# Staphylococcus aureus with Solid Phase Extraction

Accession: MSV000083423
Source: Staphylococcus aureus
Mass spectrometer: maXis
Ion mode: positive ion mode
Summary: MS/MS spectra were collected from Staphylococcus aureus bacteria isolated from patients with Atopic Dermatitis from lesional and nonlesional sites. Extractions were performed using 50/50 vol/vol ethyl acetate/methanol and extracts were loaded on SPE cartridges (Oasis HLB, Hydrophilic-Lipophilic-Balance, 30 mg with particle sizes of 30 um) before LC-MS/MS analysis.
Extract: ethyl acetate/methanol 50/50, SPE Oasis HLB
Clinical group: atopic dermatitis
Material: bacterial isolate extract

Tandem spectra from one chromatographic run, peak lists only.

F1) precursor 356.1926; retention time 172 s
356.1882=1000; 136.0777=89; 269.1814=85; 157.0934=84; 148.0418=75; 268.1304=75; 327.1605=70; 244.1255=69; 231.1223=59

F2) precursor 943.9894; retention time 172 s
943.9865=1000; 452.2279=248; 466.1899=181; 660.6290=169; 597.3087=163; 321.9346=160; 819.3931=160; 642.8316=126; 397.8904=123; 374.2233=120; 725.9738=117; 235.1170=114; 308.1913=110; 213.1451=107; 397.2218=101; 660.3021=101; 389.1884=95; 833.9067=92; 655.2328=86; 779.3848=74; 707.2092=34

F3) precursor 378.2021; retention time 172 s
229.1566=1000; 212.1017=991; 175.0684=489; 316.1452=407; 195.0739=358; 309.1490=286; 86.0990=272; 270.1383=251; 262.0549=223; 244.1292=220; 203.0582=214; 183.1503=205; 290.1432=205; 261.1630=182; 310.2055=182; 106.0500=179; 173.1237=168; 116.0721=139; 329.9551=130; 213.1085=127; 337.2224=127; 230.1660=113; 359.1606=110; 167.0757=107; 252.0444=104; 313.1977=87; 317.1770=87; 335.0232=84; 233.1346=66; 354.1380=61; 326.1276=58; 338.0800=55; 358.1623=32

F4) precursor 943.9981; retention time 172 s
943.9848=1000; 677.9728=144; 453.9503=109; 343.1938=103; 398.1834=99; 941.0448=99; 793.1901=93; 446.2521=83; 606.2838=76; 432.1008=73; 596.3729=70; 369.2281=68; 621.8416=68; 442.4767=66; 853.2822=66; 941.5349=65; 657.2258=63; 564.2942=61; 296.1597=45; 649.8981=45; 668.3576=45; 399.1712=41; 527.2653=38; 656.2245=35; 837.3869=33; 845.1208=33; 910.2903=33; 762.7035=23; 680.1834=22; 936.5410=20; 942.4749=20

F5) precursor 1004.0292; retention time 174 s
944.0003=1000; 961.8940=204; 796.2296=191; 944.9686=186; 527.2479=131; 84.9075=113; 436.7155=113; 617.0648=106; 921.9778=98; 388.8790=96; 244.1389=83; 577.2367=83; 895.1940=83; 562.2086=81; 719.1555=81; 846.4664=81; 669.8763=78; 368.1210=71; 762.0500=71; 767.3819=65; 856.3016=65; 675.1071=58; 733.9284=53; 774.1082=43; 382.6643=33; 789.9690=28

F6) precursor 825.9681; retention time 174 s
825.9660=1000; 385.6529=193; 437.1983=187; 693.9524=178; 596.2042=172; 693.8670=166; 153.9854=154; 315.1999=154; 460.2642=151; 582.9024=151; 227.1028=148; 331.2380=145; 245.8983=131; 261.9165=122; 271.9623=122; 621.1974=119; 769.8325=119; 471.9264=110; 358.8918=107; 546.1144=107; 285.9660=101; 581.9374=101; 822.4093=101; 619.3617=98; 823.0099=98; 248.9211=95; 556.2740=95; 695.9357=95; 467.9357=83; 326.1949=80; 545.9167=80; 373.9932=74; 210.9055=59; 584.9172=53; 823.3547=36

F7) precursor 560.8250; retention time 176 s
555.3115=1000; 248.1228=718; 147.0759=554; 453.2492=309; 340.1602=245; 556.3155=219; 226.1155=160; 254.1186=138; 243.1075=136; 184.1451=135; 520.3160=134; 454.2463=132; 425.2479=131; 249.1119=124; 538.3338=120; 212.1494=118; 84.0461=114; 148.0850=101; 183.1468=101; 339.2073=98; 322.1955=96; 426.0249=94; 311.1639=92; 265.1462=91; 130.0518=90; 458.2613=87; 245.1139=84; 367.2026=83; 537.1854=80; 102.0526=77; 167.1393=76; 308.1992=76; 203.1028=74; 170.0350=73; 399.1344=73; 235.1090=72

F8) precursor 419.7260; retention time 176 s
230.1132=1000; 217.1339=133; 337.2175=125; 213.0827=113; 183.1526=75; 245.1223=60; 365.2257=54; 218.1329=46; 240.1672=41; 120.0796=40; 197.0249=36; 366.1644=36; 120.0637=34; 183.0073=34; 214.0861=33; 272.1642=33; 203.1174=32; 129.0794=30; 156.1372=27; 215.0849=27; 303.1028=26; 355.0953=26; 399.2047=26; 371.2147=25; 312.1372=23; 226.1198=22; 244.1653=22; 338.2137=20; 418.1701=20; 155.0848=20; 358.2093=20; 366.2352=20; 257.1298=19; 115.9576=18; 414.2254=16; 246.1301=15

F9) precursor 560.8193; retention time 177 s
147.0771=1000; 248.1249=895; 555.3059=814; 556.3171=585; 340.1642=390; 226.1183=336; 453.2451=318; 454.2435=273; 391.2328=256; 425.2450=253; 426.2387=231; 557.3236=224; 249.1218=218; 458.2704=197; 195.0764=179; 294.1822=177; 200.1398=170; 308.1963=170; 211.1109=168; 312.1610=164; 185.1525=159; 341.1661=159; 276.1694=157; 278.1492=150; 148.0763=148; 408.2342=141; 321.1860=135; 146.8801=132; 310.1914=130; 243.1428=128; 382.2123=128; 247.1072=119; 226.0541=117; 550.3220=117; 259.1079=114; 361.2281=114

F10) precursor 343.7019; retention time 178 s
229.1531=1000; 230.1582=146; 169.1119=121; 214.1295=110; 120.0801=62; 197.1006=58; 183.1467=51; 215.1295=39; 278.1364=35; 294.1495=35; 230.1286=32; 217.1379=27; 217.0904=27; 311.1712=25; 312.1793=22; 325.1833=22; 186.1385=22; 321.0609=22; 209.1426=21; 233.1380=21; 341.1338=21; 235.1113=20; 258.8956=19; 279.1652=19; 291.0993=19; 310.0864=19; 109.0769=18; 158.1098=18; 321.0361=18

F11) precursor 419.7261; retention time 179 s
230.1113=1000; 365.2175=159; 231.1172=118; 245.1271=111; 217.1304=110; 337.2196=98; 183.1492=71; 213.0845=55; 133.0592=51; 214.0884=50; 399.1964=36; 240.1597=32; 252.1385=32; 155.0815=31; 400.1982=27; 138.1256=25; 232.1183=23; 184.1521=22; 212.1555=21; 218.1368=20; 343.1862=19; 251.1498=19; 366.2164=18; 338.2226=17; 371.1994=16; 224.1457=15; 246.1373=14; 167.1221=13; 417.1692=13; 315.2065=13; 173.1345=13; 229.9790=13; 210.1303=12; 167.0722=12; 292.0441=12; 195.1071=11

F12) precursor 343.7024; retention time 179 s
229.1538=1000; 214.1273=238; 230.1665=161; 229.1288=149; 169.1027=117; 127.0839=90; 183.1478=79; 120.0836=73; 170.0999=73; 213.0976=73; 232.1431=71; 86.1011=69; 179.0857=63; 300.1619=63; 301.0661=63; 197.1060=62; 229.1039=58; 215.1259=54; 335.1013=54; 199.1256=50; 276.1478=48; 217.1398=45; 325.1769=45; 283.1826=40; 310.2031=33; 339.1478=24

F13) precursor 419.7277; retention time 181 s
230.1147=1000; 337.2231=279; 231.1178=231; 217.1328=202; 183.1478=182; 365.2126=144; 245.1310=122; 240.1660=119; 252.1268=91; 213.0938=88; 252.1111=74; 155.0486=73; 343.1802=72; 246.1383=68; 330.8722=68; 184.1507=67; 253.1691=67; 167.1094=66; 331.1890=63; 229.1357=59; 231.0906=59; 400.2030=52; 230.0524=51; 133.0616=48; 338.2201=48; 342.1889=48; 202.1292=44; 295.0681=44; 399.1426=44; 86.0930=40; 138.9029=40; 232.1161=40; 234.1234=38; 306.9846=37; 370.2181=37; 307.1619=35

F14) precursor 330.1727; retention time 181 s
169.0960=1000; 118.0837=891; 298.1562=627; 102.0540=497; 183.1149=455; 199.1085=443; 316.1641=424; 245.1301=417; 227.1028=361; 229.1168=337; 321.1888=160; 217.1271=155; 261.1162=149; 298.1283=146; 153.9991=142; 176.0705=140; 119.0851=137; 271.1722=135; 120.0841=131; 128.0700=117; 291.1249=113; 230.0364=109; 269.1446=106; 280.1262=102; 280.1768=100; 228.2535=98; 162.9599=93; 141.0940=91; 316.1210=91; 299.1427=86; 200.1131=82; 170.0887=80; 324.0759=78; 246.1143=75; 288.1230=75

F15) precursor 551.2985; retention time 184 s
326.2069=1000; 228.1370=912; 200.1386=802; 229.1515=488; 201.1415=329; 437.7415=287; 216.1303=250; 438.2487=232; 489.2322=207; 513.2861=201; 416.2367=189; 265.0654=183; 250.1018=180; 438.2059=171; 133.9713=168; 349.1429=165; 351.1933=162; 268.9218=159; 211.1517=156; 167.1225=152; 526.9006=152; 527.0086=149; 218.0086=146; 394.9728=146; 537.2623=146; 548.2612=146; 331.1389=143; 215.1326=140; 531.2905=140; 183.1069=134; 195.0318=134; 317.1736=128; 522.2174=128; 355.1530=125; 443.2636=125; 549.2543=125

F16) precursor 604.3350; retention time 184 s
555.3180=1000; 248.1259=488; 147.0763=308; 556.3203=296; 226.1175=229; 453.2549=218; 201.0895=167; 340.1529=163; 298.1645=133; 454.2538=133; 413.2339=125; 183.1451=122; 308.1904=122; 316.1083=122; 385.2075=122; 115.0872=118; 440.2032=114; 269.1371=110; 435.2186=110; 329.2026=106; 341.1364=106; 201.1167=104; 258.1053=104; 455.2549=104; 431.2001=102; 322.1303=100; 338.1835=98; 199.1458=96; 409.2436=96; 218.1365=94; 230.1214=92; 426.2025=92; 195.0765=90; 200.1376=90; 243.1027=90; 253.0625=90

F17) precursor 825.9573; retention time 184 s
825.9622=1000; 263.8997=220; 335.9058=147; 632.1927=147; 215.1370=132; 534.2794=132; 637.7455=132; 625.2524=127; 477.2440=116; 200.9206=111; 189.1096=109; 337.9404=106; 634.7197=104; 545.2378=96; 211.1307=89; 693.8826=89; 621.3384=81; 338.8865=76; 785.2314=73; 364.7624=68; 529.2856=66; 581.8864=66; 806.3922=66; 711.9405=43; 581.9473=40; 695.6581=28

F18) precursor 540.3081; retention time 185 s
215.1374=1000; 200.1420=856; 228.1325=534; 195.1176=253; 316.1909=251; 308.2023=177; 331.1501=165; 325.1849=161; 426.7316=160; 427.2577=157; 507.5062=142; 183.1106=136; 498.4889=136; 202.1126=123; 216.1363=120; 183.1530=118; 418.7347=109; 445.2444=99; 458.2657=95; 532.3093=94; 141.0982=92; 437.2177=91; 307.0926=88; 424.4690=88; 153.1000=87; 370.9815=83; 537.3067=82; 453.2441=81; 106.0524=79; 229.1476=78; 243.1060=77; 340.9324=77; 518.2911=77; 95.0083=75; 209.0854=75; 266.1221=75

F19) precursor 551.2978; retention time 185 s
326.2062=1000; 200.1346=769; 215.1391=382; 228.1319=231; 327.2079=223; 229.1244=214; 133.9581=209; 437.7261=206; 261.9561=181; 201.1431=168; 430.2600=168; 316.1877=162; 504.1657=162; 165.1281=159; 526.4955=159; 250.1032=148; 438.2380=148; 409.9430=146; 175.1053=140; 225.0355=140; 229.1545=140; 133.9756=135; 325.1729=132; 354.0591=132; 363.3478=132; 414.2366=126; 414.8527=121; 218.1388=118; 279.1763=115; 491.2590=113; 289.1155=110; 315.1826=110; 244.1253=104; 321.1907=104; 459.2438=104; 487.2634=102

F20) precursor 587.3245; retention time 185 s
587.3159=1000; 286.1714=401; 287.1735=253; 229.1517=237; 183.1476=186; 394.2376=177; 245.1248=164; 523.1042=144; 127.0769=137; 261.1186=137; 339.1972=129; 304.0876=124; 399.1890=113; 502.2729=111; 221.1127=106; 256.1456=106; 318.1279=106; 253.1384=104; 434.2493=100; 424.2210=93; 435.2164=93; 331.1535=89; 484.2721=86; 234.0465=80; 240.1394=80; 512.3035=80; 265.0193=78; 211.1336=75; 245.0778=75; 433.2400=75; 424.2567=73; 582.9902=67; 474.2815=64; 527.2794=64; 567.1127=55; 398.0391=44

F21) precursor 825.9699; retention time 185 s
825.9702=1000; 183.1485=291; 265.8952=192; 319.9279=181; 347.9736=159; 467.9276=140; 564.2449=134; 261.9200=129; 581.3234=126; 390.9471=121; 510.2757=121; 229.9293=115; 246.8830=112; 469.9241=112; 217.1281=110; 776.4224=104; 247.8977=101; 309.8651=101; 353.8997=99; 249.9300=96; 695.9600=96; 388.1433=93; 493.3056=90; 470.9146=88; 672.2106=88; 268.8755=85; 534.0233=82; 391.9532=79; 259.9471=77; 293.0807=74; 720.2627=74; 358.8863=71; 581.9431=60; 698.0716=60; 538.3154=55; 409.9753=52

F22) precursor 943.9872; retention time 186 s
943.9953=1000; 883.4669=104; 492.7635=103; 284.1097=97; 472.2660=70; 512.2474=69; 305.1596=65; 634.5589=65; 193.0959=64; 397.1710=55; 941.5131=55; 384.1850=53; 548.6505=53; 610.3104=53; 413.2743=51; 495.1109=51; 790.8458=50; 911.9453=50; 416.6835=45; 498.2155=40; 603.3446=39; 369.1386=33; 510.5811=31; 716.3279=30; 103.0917=17

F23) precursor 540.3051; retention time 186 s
215.1367=1000; 200.1380=670; 228.1364=325; 216.1462=178; 120.0652=171; 230.1140=169; 193.1366=148; 317.1917=145; 480.4738=143; 391.2291=139; 427.2742=139; 133.0355=137; 213.1087=135; 368.4455=135; 308.2113=132; 316.1906=132; 360.1837=124; 409.2571=124; 167.1180=121; 208.1198=121; 294.1706=119; 150.9648=115; 321.9092=115; 436.1511=115; 199.1003=104; 211.0829=104; 115.0859=98; 217.0772=98; 314.1027=98; 397.2401=96; 348.1334=95; 365.2181=95; 519.0071=95; 509.9954=93; 185.1094=91; 211.1497=91

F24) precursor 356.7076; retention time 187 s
229.1519=1000; 225.1202=200; 195.1271=163; 337.1959=163; 277.9164=161; 292.1810=149; 195.0842=144; 241.1468=134; 285.1710=122; 199.1197=117; 212.1454=117; 338.1562=117; 229.1183=112; 234.1269=110; 352.1785=105; 240.1438=100; 217.1368=98; 223.1172=90; 312.1705=90; 290.1152=88; 188.1058=81

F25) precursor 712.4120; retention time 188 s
712.4071=1000; 217.1201=84; 277.1093=78; 230.9951=77; 249.1208=75; 434.1862=75; 472.1981=75; 225.1094=73; 600.8607=70; 710.4384=67; 391.2250=65; 577.8046=61; 328.1605=60; 223.1225=59; 509.2239=58; 110.0626=57; 180.0684=57; 536.2481=57; 213.1174=55; 320.1688=55; 440.2267=54; 600.3189=53; 306.1244=49; 321.1789=49; 512.2365=49; 224.1193=48; 274.1619=47; 300.1737=47; 278.1492=46; 342.1829=46; 346.1453=45; 391.1872=43; 398.1647=43; 166.0937=42; 395.2323=42; 205.1055=41

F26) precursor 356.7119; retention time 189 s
229.1509=1000; 180.0783=320; 230.1534=290; 123.1148=260; 155.1009=253; 218.1375=250; 165.1043=243; 183.1199=210; 241.1472=193; 171.0981=180; 335.0850=173; 312.1703=147; 240.1409=143; 181.0956=133; 216.1222=113; 160.0641=107; 215.1460=50

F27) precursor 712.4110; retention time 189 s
712.4172=1000; 252.1317=131; 324.1861=121; 200.1427=113; 339.2166=111; 315.1520=93; 295.1627=88; 168.0529=85; 367.1667=85; 230.1551=82; 316.1833=79; 549.2955=79; 272.1636=77; 280.1485=75; 448.2194=75; 428.2274=72; 456.2761=69; 529.2732=62; 460.2142=61; 644.2841=61; 216.1134=59; 300.1723=57; 490.0969=57; 392.2276=56; 422.2420=56; 342.1961=54; 413.2603=52; 381.1949=51; 620.8728=51; 693.2778=49; 302.1476=44; 341.1924=44; 362.1447=43; 542.2667=43; 604.3051=43; 599.3621=41

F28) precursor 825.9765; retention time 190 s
825.9669=1000; 693.9281=196; 526.7724=191; 245.9356=144; 492.1494=139; 183.1531=137; 486.2341=130; 322.1613=125; 469.9285=125; 429.2203=118; 624.6813=118; 800.8231=118; 169.0785=116; 285.0796=113; 415.0932=113; 736.3735=113; 115.0883=109; 507.3310=106; 528.9281=101; 247.8982=99; 385.1910=99; 559.9219=99; 641.2523=99; 724.7414=99; 330.1708=94; 532.0809=94; 339.8942=92; 357.8963=90; 431.1872=90; 577.9837=90; 254.9304=87; 272.9346=87; 501.1456=87; 582.1228=85; 790.0021=85; 341.9468=78

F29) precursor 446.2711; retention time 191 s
326.2067=1000; 229.1533=421; 327.2100=266; 326.1694=180; 387.7652=148; 321.1912=128; 341.1628=103; 295.1397=96; 86.0603=90; 340.1473=90; 161.0056=87; 198.1339=85; 425.2400=83; 299.1189=82; 233.1612=80; 310.1709=80; 340.2103=80; 435.2238=80; 270.1558=75; 328.2091=70; 222.1576=68; 408.2253=68; 340.1725=67; 271.1129=63; 349.1715=63; 436.2139=62; 200.1315=58; 231.1597=58; 323.1341=57; 332.1462=57; 439.2889=43; 423.1675=42; 326.7750=22

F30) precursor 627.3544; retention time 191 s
627.3634=1000; 383.2250=273; 344.1749=259; 218.1497=245; 337.2164=212; 230.1531=205; 384.2383=187; 385.2002=187; 345.1929=183; 369.1581=180; 404.1536=180; 270.1440=176; 258.9985=173; 365.2119=158; 446.1702=158; 415.2074=155; 624.3276=155; 229.1626=151; 339.1624=151; 362.1711=151; 260.1176=144; 391.1868=144; 568.3746=144; 624.8582=144; 284.1366=137; 397.2283=137; 530.2884=137; 549.2600=137; 389.1573=133; 364.1578=122; 382.9363=119; 502.2607=115; 570.1550=115; 625.2056=108; 389.1791=104; 363.1683=101

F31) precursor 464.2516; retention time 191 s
245.1139=1000; 358.2224=195; 197.1249=186; 233.1364=163; 351.1658=158; 279.1150=146; 246.1160=135; 373.1813=133; 369.2094=130; 319.1447=128; 217.1317=123; 426.2340=123; 444.1178=123; 356.1363=121; 320.1265=116; 213.7894=114; 393.2488=105; 264.0701=102; 408.1479=98; 195.1030=93; 301.1479=93; 343.2405=91; 342.1874=88; 344.2226=88; 245.0501=86; 441.0672=84; 442.2425=81; 270.8127=79; 428.2767=74; 456.2293=74; 314.1904=70; 336.8969=67; 416.2183=63; 171.1127=42

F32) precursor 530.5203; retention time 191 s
229.1523=1000; 155.0867=189; 217.1325=151; 302.1413=98; 127.0849=82; 399.1959=80; 252.1289=76; 341.1877=68; 229.0917=64; 118.0857=61; 418.2443=61; 395.2232=60; 376.2386=59; 205.1169=58; 394.1422=58; 362.2138=56; 397.1897=56; 376.2116=55; 512.2799=53; 200.0999=51; 415.4363=51; 270.7509=49; 309.1647=49; 444.1204=49; 475.0677=49; 176.0844=47; 425.1032=47; 101.0700=46; 169.1263=46; 121.0815=45; 285.1296=45; 413.2397=45; 237.1100=44; 296.1123=44; 201.1079=42; 379.7556=40

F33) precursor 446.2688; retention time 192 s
326.2034=1000; 229.1543=501; 327.2043=239; 425.2565=220; 323.1329=179; 340.1709=152; 98.0629=150; 227.1340=148; 340.1454=143; 198.0961=141; 216.1295=141; 249.1285=137; 86.0924=116; 118.0881=116; 178.1199=114; 126.0580=112; 167.0682=108; 430.2517=108; 196.1131=106; 243.1470=104; 279.1666=100; 394.9619=100; 313.8828=94; 276.1808=91; 350.9198=89; 436.1799=89; 148.0352=87; 231.1524=83; 328.2093=81; 230.1494=79; 339.1714=77; 229.1077=71; 367.1529=71; 287.1636=60; 211.1364=54; 339.2127=52

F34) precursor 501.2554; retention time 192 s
230.1129=1000; 231.1110=127; 213.0899=114; 240.1654=95; 245.1179=68; 201.1219=67; 244.1506=62; 218.1315=60; 261.1150=58; 408.1890=58; 302.1663=57; 484.2733=55; 301.1100=54; 480.2134=53; 183.1436=52; 365.2204=51; 183.0668=50; 356.1944=49; 155.0779=48; 231.1452=48; 482.1580=47; 366.2440=46; 487.9102=44; 437.2159=41; 497.1754=41; 213.0551=41; 311.1079=38; 301.1963=37; 409.2127=37; 431.2177=37; 234.1292=36; 328.9924=35; 229.0944=33; 373.2389=33; 455.2841=32; 499.2908=32

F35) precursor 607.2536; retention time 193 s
607.2579=1000; 326.2032=157; 245.1244=78; 417.1841=72; 183.1453=60; 512.2363=60; 212.1406=58; 336.1282=58; 116.0646=56; 327.2143=55; 567.0062=55; 304.0948=54; 324.1326=51; 229.1539=50; 233.1355=45; 213.0887=44; 373.1806=44; 289.0182=43; 235.1297=41; 450.2069=41; 205.0988=40; 250.9048=40; 605.2416=37; 341.1166=36; 375.1294=36; 581.0705=35; 240.9322=34; 288.0705=34; 304.1917=32; 599.5769=31; 124.0754=30; 312.8911=29; 568.2557=29; 553.3311=28; 310.1216=26; 596.1962=26

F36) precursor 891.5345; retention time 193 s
891.5299=1000; 538.3318=757; 326.2051=670; 566.3314=643; 446.7828=431; 453.2434=400; 341.1642=298; 315.6616=282; 516.2576=251; 155.0928=231; 229.1500=212; 304.0868=212; 321.1836=212; 268.1711=204; 321.9268=200; 339.2082=200; 580.1779=200; 298.0492=196; 340.1578=196; 226.1173=192; 410.2119=192; 268.0554=188; 385.9923=188; 455.2574=188; 240.9037=180; 567.3488=177; 327.2048=165; 288.0413=157; 366.1867=157; 390.2198=157; 438.2827=157; 574.2820=157; 811.2410=157; 211.1358=153; 227.1188=149; 305.2086=149

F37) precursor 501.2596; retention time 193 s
230.1137=1000; 231.1149=143; 213.0842=89; 261.1226=50; 365.2107=47; 226.1171=42; 183.1519=41; 245.1248=41; 408.1960=39; 240.1671=37; 155.0810=35; 337.2268=33; 133.0574=32; 233.1268=30; 120.0793=29; 269.1656=26; 337.1976=25; 219.1366=24; 136.0739=24; 169.0983=23; 440.2519=23; 301.1905=23; 220.1160=22; 331.1413=21; 341.1703=21; 195.1105=20; 279.1309=20; 212.0995=20; 232.1138=20; 252.1431=19; 484.3175=19; 345.1226=19; 390.1903=19; 372.7108=18; 277.1524=18; 307.1218=17

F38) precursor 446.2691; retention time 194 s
326.2079=1000; 229.1581=767; 230.1604=239; 425.2495=239; 196.1180=206; 94.0764=197; 243.1448=170; 327.2316=167; 249.1295=131; 267.1460=131; 327.2084=116; 295.1379=110; 391.1957=107; 330.1522=104; 195.0752=102; 230.9315=102; 308.1530=102; 309.0940=99; 406.1730=99; 340.1499=84; 243.0960=57; 358.0569=48

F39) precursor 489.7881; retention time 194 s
326.2049=1000; 229.1543=493; 340.1599=355; 173.1301=240; 226.1167=197; 198.1193=156; 327.2099=150; 145.0606=115; 453.2411=112; 230.1670=100; 166.0797=99; 329.2184=91; 126.0508=90; 243.1072=85; 339.1811=85; 101.0661=83; 477.2076=83; 198.0889=80; 442.2971=80; 263.1334=73; 295.1569=73; 425.2447=73; 228.1686=71; 469.3152=71; 202.1194=70; 407.2316=70; 308.1952=68; 195.0996=67; 212.1385=67; 201.1237=64; 208.1095=62; 342.1557=62; 382.1836=61; 223.1398=59; 410.1809=58; 322.1067=55

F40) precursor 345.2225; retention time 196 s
229.1541=1000; 251.1502=457; 223.1564=240; 110.0713=163; 230.1599=109; 231.1451=83; 345.2206=81; 136.0738=65; 86.0987=60; 230.1297=59; 217.1595=53; 178.1364=51; 127.0504=48; 235.1505=48; 331.1961=48; 252.1376=46; 324.2532=44; 116.0697=42; 202.2044=41; 332.1496=41; 179.1359=39; 137.0840=38; 178.1092=36; 229.0984=35; 183.1481=33; 233.1502=33; 211.1379=32; 245.0480=32; 173.1287=30; 253.1510=30; 184.1556=29; 262.1329=29; 343.1826=29; 226.1195=28; 319.2216=26; 340.0529=26
